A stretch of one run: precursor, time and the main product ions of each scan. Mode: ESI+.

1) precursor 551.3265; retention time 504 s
**++++, 50-100%** 551.325
**++, 4-15%** 223.064 355.071 449.257 451.270 477.250 478.252
**+, 0-4%** 101.062 111.084 133.088 224.066 337.107 356.082 393.190 439.202 450.257 452.278 495.259 496.266 519.312 549.318 549.387

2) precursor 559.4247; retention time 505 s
**++++, 50-100%** 559.426
**+, 0-4%** 87.047 89.062 115.078 188.103 275.116 313.276 337.104 357.074 377.234 519.318 557.377

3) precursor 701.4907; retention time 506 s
**++++, 50-100%** 701.491
**+, 0-4%** 365.144 419.238 698.507 699.450

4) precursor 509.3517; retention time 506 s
**++++, 50-100%** 509.352
**+++, 15-50%** 507.340
**++, 4-15%** 123.086 133.088 197.080 506.366
**+, 0-4%** 91.053 337.102 435.329 471.347 489.375

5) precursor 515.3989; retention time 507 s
**++++, 50-100%** 515.399
**+, 0-4%** 79.056 139.078 233.085 283.264 299.064 344.984 479.324 512.338 513.333

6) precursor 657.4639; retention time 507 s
**++++, 50-100%** 657.463
**+, 0-4%** 227.131 261.113 311.289 375.205 611.409 611.914 612.410 612.912 654.462 655.455

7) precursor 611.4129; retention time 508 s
**++++, 50-100%** 611.413
**+++, 15-50%** 309.283
**++, 4-15%** 310.288
**+, 0-4%** 115.078 117.094 124.086 149.064 295.113 313.281 317.174 337.109 365.142 421.297 433.358 505.337 525.861 561.368 562.373 595.356 608.451 609.345 609.425

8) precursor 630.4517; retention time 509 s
**++++, 50-100%** 117.093 175.135 505.344
**+++, 15-50%** 115.078 233.178 255.161 313.204 331.211 371.245 389.254 447.293 545.372 563.383 621.430 627.433 628.421 628.918
**++, 4-15%** 157.124 291.222 448.302 506.347 627.933

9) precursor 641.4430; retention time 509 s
**++++, 50-100%** 641.443
**+, 0-4%** 117.093 175.136 305.160 337.109 505.340 545.363 638.422 639.426

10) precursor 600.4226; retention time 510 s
**++++, 50-100%** 597.399 597.896
**+++, 15-50%** 115.078 261.133 365.138 545.346 598.400
**++, 4-15%** 99.082 117.094 175.135 233.084 245.141 331.210 337.113 387.238 389.260 445.282 447.295 499.247 503.332 574.391 598.920

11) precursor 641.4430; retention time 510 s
**++++, 50-100%** 641.442
**+, 0-4%** 117.094 389.259 563.382

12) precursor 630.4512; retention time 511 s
**++++, 50-100%** 117.093 175.135 389.254 447.299
**+++, 15-50%** 233.177 313.202 331.214 371.246 429.292 505.341 563.385 621.425
**++, 4-15%** 81.033 99.083 157.104 186.126 390.259 448.306 487.329 503.331 622.428 627.427

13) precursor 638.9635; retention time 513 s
**++++, 50-100%** 117.094 175.136 389.256 447.297 505.341 621.428
**+++, 15-50%** 157.128 187.101 233.176 291.222 297.284 313.201 325.190 331.212 337.105 371.238 390.262 545.359 563.391 622.432 635.426 637.407

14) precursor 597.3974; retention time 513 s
**++++, 50-100%** 597.396
**++, 4-15%** 574.396 574.895
**+, 0-4%** 115.077 181.091 189.011 261.133 263.045 297.283 301.065 311.191 319.075 320.077 337.109 545.363 557.310 558.306 559.299 594.368 594.462 595.393 595.432

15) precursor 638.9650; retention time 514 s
**++++, 50-100%** 115.077 117.093 175.135 233.176 313.199 337.112 389.258 447.298 505.343 545.349 563.383 637.414 637.454
**+++, 15-50%** 99.083 215.167 331.220 371.247 523.362 621.425 635.407 635.441 636.431

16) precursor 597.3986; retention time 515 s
**++++, 50-100%** 597.398
**++, 4-15%** 319.070 574.391
**+, 0-4%** 245.036 261.133 263.046 264.046 297.278 300.073 301.059 303.065 312.070 321.069 337.112 393.365 425.342 545.366 557.309 574.895 575.398 595.316 595.388

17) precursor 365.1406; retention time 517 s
**++++, 50-100%** 365.142
**++, 4-15%** 243.101
**+, 0-4%** 223.070

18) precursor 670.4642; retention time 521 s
**++++, 50-100%** 670.464
**+, 0-4%** 117.095 175.137 233.178 365.143 389.251 505.343 667.461 668.461 668.945

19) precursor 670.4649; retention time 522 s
**++++, 50-100%** 670.465
**+, 0-4%** 117.094 233.179 313.203 389.263 447.300 505.345 668.454 668.948

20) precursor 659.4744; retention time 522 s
**++++, 50-100%** 117.094 175.136 389.257 447.300
**+++, 15-50%** 99.082 115.080 157.106 233.178 255.161 291.220 313.203 331.215 371.246 390.258 429.293 448.304 487.337 505.346 563.388 621.426 622.429 656.435

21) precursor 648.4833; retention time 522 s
**++++, 50-100%** 337.110
**+++, 15-50%** 117.093 175.136
**++, 4-15%** 79.067 87.047 99.083 108.088 115.078 137.109 157.124 233.178 291.223 338.113 645.500

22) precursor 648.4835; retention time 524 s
**++++, 50-100%** 337.111
**+++, 15-50%** 117.093 175.136
**++, 4-15%** 87.047 99.083 101.099 108.089 115.079 137.109 157.125 233.179 338.113
**+, 0-4%** 118.097 645.497

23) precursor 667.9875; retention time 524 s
**++++, 50-100%** 665.434
**+++, 15-50%** 115.078 117.094 157.108 157.126 175.137 389.256 447.301 505.347 563.385 621.433 666.435
**++, 4-15%** 186.129 233.178 255.158 313.199 331.214 337.111 477.324 491.344 506.345

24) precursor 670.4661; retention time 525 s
**++++, 50-100%** 670.466
**+, 0-4%** 117.093 175.136 389.260 447.301 505.345 563.395 667.094 667.423

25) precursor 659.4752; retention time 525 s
**++++, 50-100%** 117.094 175.136 389.258 447.300 505.343 563.385
**+++, 15-50%** 81.033 99.083 115.077 157.106 157.123 233.179 313.204 331.213 371.245 429.290 448.304 506.345 564.389 621.425 657.507
**++, 4-15%** 503.327

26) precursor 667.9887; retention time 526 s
**++++, 50-100%** 117.094 175.136 389.258 447.301 505.342 665.433 666.434
**+++, 15-50%** 99.085 115.078 157.106 157.123 176.140 186.127 233.176 313.206 331.213 371.243 448.302 563.385 621.432 665.487

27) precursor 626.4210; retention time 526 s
**++++, 50-100%** 623.043 626.421
**+++, 15-50%** 624.044
**++, 4-15%** 541.016 559.028 603.414
**+, 0-4%** 477.998 540.016 603.918

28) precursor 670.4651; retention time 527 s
**++++, 50-100%** 670.465
**+, 0-4%** 117.092 175.136 389.258 407.209 447.299 505.347 667.088 667.430 667.755

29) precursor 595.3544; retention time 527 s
**++++, 50-100%** 593.338 595.355
**+++, 15-50%** 537.274
**++, 4-15%** 293.179 337.109 391.218 465.223 481.215 538.278 539.293 592.383 593.409 593.711
**+, 0-4%** 85.103 111.084 279.121 463.212 466.215 483.234 493.279 494.424 592.434

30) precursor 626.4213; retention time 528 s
**++++, 50-100%** 623.041
**+++, 15-50%** 624.041 626.420
**++, 4-15%** 541.014
**+, 0-4%** 477.003 479.000 559.030 623.400

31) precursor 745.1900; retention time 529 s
**++++, 50-100%** 745.187
**+++, 15-50%** 743.515
**++, 4-15%** 117.094 393.217 505.360 679.482 742.500 742.989
**+, 0-4%** 186.127 209.078 233.184 337.108 365.146 380.249 409.794 467.320 563.393 582.896 583.399 622.433 680.484 741.493

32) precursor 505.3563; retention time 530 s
**++++, 50-100%** 505.357
**++, 4-15%** 503.337
**+, 0-4%** 249.106 365.134 409.324 461.340 502.358 502.854

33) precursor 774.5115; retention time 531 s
**++++, 50-100%** 774.514
**+++, 15-50%** 459.330
**++, 4-15%** 337.110 460.334
**+, 0-4%** 338.112 461.337 462.343 463.347 477.335 507.349 771.513 771.557 772.523 772.579

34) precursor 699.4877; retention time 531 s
**++++, 50-100%** 699.485
**++, 4-15%** 696.442
**+, 0-4%** 117.091 175.135 227.130 229.039 313.204 337.109 459.329 493.283 505.337 522.468 540.474 563.378 621.432 670.469 670.967 681.423 696.106 696.773 697.464 697.972

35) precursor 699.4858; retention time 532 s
**++++, 50-100%** 699.484
**+, 0-4%** 117.094 123.044 175.136 186.127 233.173 255.160 311.298 331.210 337.106 349.187 389.263 447.300 505.339 540.466 563.374 696.108 696.442 696.769 697.103 697.478 697.973

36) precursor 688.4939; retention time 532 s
**++++, 50-100%** 117.093 175.135 389.255 447.300 505.340 686.459 686.961
**+++, 15-50%** 99.083 115.077 157.104 233.177 234.181 255.161 331.212 371.247 390.263 479.265 497.278 563.384 621.427 679.472 685.465

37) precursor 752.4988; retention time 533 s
**++++, 50-100%** 752.499
**++, 4-15%** 749.537 750.492
**+, 0-4%** 115.077 117.094 184.901 188.101 505.352 706.467 749.460 749.851 749.958

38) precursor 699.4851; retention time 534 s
**++++, 50-100%** 699.485
**+, 0-4%** 117.093 175.134 311.297 337.111 389.258 447.301 563.385 696.443 697.468

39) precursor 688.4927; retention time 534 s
**++++, 50-100%** 686.457 686.959
**+++, 15-50%** 117.093 175.135 233.177 389.254 447.299 505.341 563.384 621.426 679.466
**++, 4-15%** 115.078 157.105 157.122 186.127 255.160 313.204 331.212 479.268 487.331 497.279 564.387

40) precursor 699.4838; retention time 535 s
**++++, 50-100%** 699.483
**+, 0-4%** 117.093 175.134 389.257 447.296 505.339

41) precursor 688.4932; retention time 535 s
**++++, 50-100%** 686.457 686.958
**+++, 15-50%** 117.093 175.135 389.255 447.297 505.339 563.384 621.424 679.468
**++, 4-15%** 99.083 157.105 157.124 186.126 233.177 255.160 313.203 331.212 371.243 448.299 506.347 561.364

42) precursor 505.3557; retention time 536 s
**++++, 50-100%** 505.355
**++, 4-15%** 502.351
**+, 0-4%** 107.089 249.113 365.135 387.244 503.364

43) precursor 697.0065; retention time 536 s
**++++, 50-100%** 117.093 157.105 175.134 233.177 389.257 447.297 505.340 563.384 621.424
**+++, 15-50%** 115.078 186.127 255.158 313.202 331.213 337.104 371.245 448.305 545.374 664.442 679.468 693.477 695.458

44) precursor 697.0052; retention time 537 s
**++++, 50-100%** 117.092 175.135 389.253 447.297 505.337 621.423
**+++, 15-50%** 157.104 157.125 186.128 233.178 255.160 313.204 331.215 337.111 387.238 563.382 564.384 664.442 679.465 693.464 694.465 695.471

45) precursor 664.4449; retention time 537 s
**++++, 50-100%** 664.444
**++, 4-15%** 661.467 662.453
**+, 0-4%** 89.063 115.080 117.092 123.043 125.101 133.088 177.090 177.112 207.140 233.082 323.150 337.107 347.169 365.139 377.222 608.385 662.943

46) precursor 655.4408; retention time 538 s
**++++, 50-100%** 655.439
**+++, 15-50%** 338.110
**++, 4-15%** 337.107 339.113 632.438 652.449
**+, 0-4%** 87.047 157.124 213.114 227.127 261.110 300.299 305.161 377.219 389.245 619.410 620.413 632.936 633.432 652.077 652.746 653.448

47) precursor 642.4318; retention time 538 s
**++++, 50-100%** 642.431
**+, 0-4%** 87.045 88.052 115.079 117.092 133.085 183.066 188.104 210.122 300.810 325.206 333.194 337.109 365.144 387.249 417.251 594.037 623.077 639.429 639.488 640.383 640.437

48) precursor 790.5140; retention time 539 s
**++++, 50-100%** 790.514
**+, 0-4%** 89.060 124.088 133.090 166.096 175.104 177.115 239.099 275.243 291.233 335.259 337.117 365.143 449.341 533.350 699.984 708.492 708.967 725.484 787.548 788.028 788.540

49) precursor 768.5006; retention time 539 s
**++++, 50-100%** 768.500
**+, 0-4%** 85.105 89.061 133.089 135.078 159.121 177.118 188.105 209.117 247.213 271.160 337.108 365.146 451.233 577.376 699.476 699.983 737.430 764.875 765.507 765.556 766.531

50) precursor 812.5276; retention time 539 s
**++++, 50-100%** 812.526
**+, 0-4%** 89.061 133.088 140.070 144.080 166.092 177.114 188.104 210.120 291.240 337.115 495.358 581.314 699.486 724.971 730.985 746.986 789.466 809.545 809.587 810.050 810.547

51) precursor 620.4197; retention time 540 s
**++++, 50-100%** 540.013
**+++, 15-50%** 393.976 415.976 455.991 476.001 477.995 558.024 620.417
**++, 4-15%** 269.940 289.949 311.951 331.958 351.966 353.962 413.980 457.990 541.014
**+, 0-4%** 290.930 391.979 395.970 416.968 559.026

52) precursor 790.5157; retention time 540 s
**++++, 50-100%** 790.514
**+, 0-4%** 89.063 102.068 133.089 134.095 149.099 163.113 177.114 210.123 261.100 287.148 291.237 337.114 365.137 578.383 621.411 702.954 703.457 744.837 787.564 788.034 788.553

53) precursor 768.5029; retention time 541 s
**++++, 50-100%** 768.501
**+, 0-4%** 89.061 133.088 166.089 177.116 193.126 221.146 337.110 425.212 449.329 533.344 595.362 680.955 686.458 700.492 745.865 765.516 765.980 766.028 766.509 766.545

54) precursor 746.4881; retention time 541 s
**++++, 50-100%** 746.488
**+++, 15-50%** 744.853
**+, 0-4%** 89.062 133.089 177.113 467.311 568.497 621.417 679.473 698.470 698.988 743.504

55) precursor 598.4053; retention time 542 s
**++++, 50-100%** 598.404
**+, 0-4%** 89.061 177.113 184.890 315.094 337.110 369.195 595.390 596.415

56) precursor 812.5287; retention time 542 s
**++++, 50-100%** 812.527
**+, 0-4%** 89.064 133.089 147.084 175.131 177.115 188.104 261.114 283.153 291.238 337.106 449.331 534.361 680.444 702.957 724.977 725.477 729.012 746.484 746.986 809.537 810.559

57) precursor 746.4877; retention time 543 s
**++++, 50-100%** 746.487
**+++, 15-50%** 744.849
**+, 0-4%** 117.093 133.088 177.113 467.309 621.423 698.996 743.513

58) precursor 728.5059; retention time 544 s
**++++, 50-100%** 728.506
**+++, 15-50%** 724.976 725.478
**++, 4-15%** 725.978
**+, 0-4%** 108.088 115.078 117.093 137.111 166.129 175.135 186.126 233.177 371.244 389.256 447.298 505.343 563.381 621.428 679.471 724.476 726.173 726.488

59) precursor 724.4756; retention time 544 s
**++++, 50-100%** 724.475
**++, 4-15%** 117.093 175.136
**+, 0-4%** 87.046 89.059 99.084 115.078 133.089 149.098 157.106 233.179 271.154 331.215 337.111 389.262 447.298 505.346 621.423 667.322 720.982 721.480 722.505

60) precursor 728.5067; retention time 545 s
**++++, 50-100%** 728.506
**++, 4-15%** 724.976 725.479
**+, 0-4%** 87.047 108.089 115.078 117.093 157.126 175.136 233.179 331.213 389.258 447.298 505.341 563.380 621.425 679.466 724.473 725.981 726.178 726.487 726.983

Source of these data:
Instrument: maXis
Study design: Test of swab sampling for the International Space Station project. Swabs were loaded at different dose levels and compared with transfer controls, plate blanks and pooled QC samples.
Material: swab
Dataset: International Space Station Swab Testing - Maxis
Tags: International Space Station, ISS, Swabs, Test
Repository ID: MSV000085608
